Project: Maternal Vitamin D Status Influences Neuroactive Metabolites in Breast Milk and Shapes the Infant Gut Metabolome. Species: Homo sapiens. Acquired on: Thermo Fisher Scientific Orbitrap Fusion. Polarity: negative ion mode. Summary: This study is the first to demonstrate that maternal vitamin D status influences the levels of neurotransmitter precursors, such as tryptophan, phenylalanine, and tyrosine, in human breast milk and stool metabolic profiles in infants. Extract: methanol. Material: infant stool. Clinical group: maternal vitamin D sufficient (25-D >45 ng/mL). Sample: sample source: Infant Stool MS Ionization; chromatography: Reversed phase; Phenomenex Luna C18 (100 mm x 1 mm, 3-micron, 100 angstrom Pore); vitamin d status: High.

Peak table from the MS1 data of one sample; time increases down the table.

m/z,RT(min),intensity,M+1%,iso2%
158.0823,7.59,1.3e5,-,-
202.0843,7.61,2.1e4,-,-
207.9312,7.62,1.2e5,-,-
145.9308,7.62,1.1e5,-,-
144.0666,7.65,5.6e4,-,-
117.9286,7.66,6.2e4,-,-
112.9855,7.66,3.8e4,-,-
115.0400,7.66,2.5e4,-,-
145.0506,7.69,7.2e4,-,-
121.0294,7.69,4.8e4,-,-
158.0823,7.69,1.3e5,-,-
146.9386,7.69,7.3e4,-,-
267.0736,7.69,4.8e4,16,-
129.0557,7.70,9.1e4,-,-
117.0192,7.70,7.8e4,-,-
180.0336,7.71,3.2e4,13,-
322.0348,7.72,2.4e4,-,-
129.0557,7.73,8.6e4,-,-
112.9855,7.74,4.0e4,-,-
145.0506,7.75,6.5e4,-,-
495.1832,7.75,3.6e4,-,-
202.0716,7.76,2.2e4,-,-
129.0557,7.78,9.1e4,-,-
117.0192,7.78,7.7e4,-,-
112.9855,7.83,4.3e4,-,-
129.0557,7.84,9.1e4,-,-
117.0192,7.84,8.1e4,-,-
145.0506,7.84,5.9e4,-,-
117.9286,7.84,5.5e4,-,-
192.9288,7.84,2.0e4,-,-
158.0823,7.85,1.3e5,-,-
190.9285,7.85,1.1e5,-,-
131.0713,7.85,4.4e4,-,-
146.9386,7.87,7.1e4,-,-
307.8558,7.90,6.1e4,-,-
158.0823,7.92,1.3e5,-,-
144.0666,7.92,5.6e4,-,-
498.7840,7.93,2.0e4,-,-
317.0987,7.94,2.1e4,-,-
129.0557,7.95,8.7e4,-,-
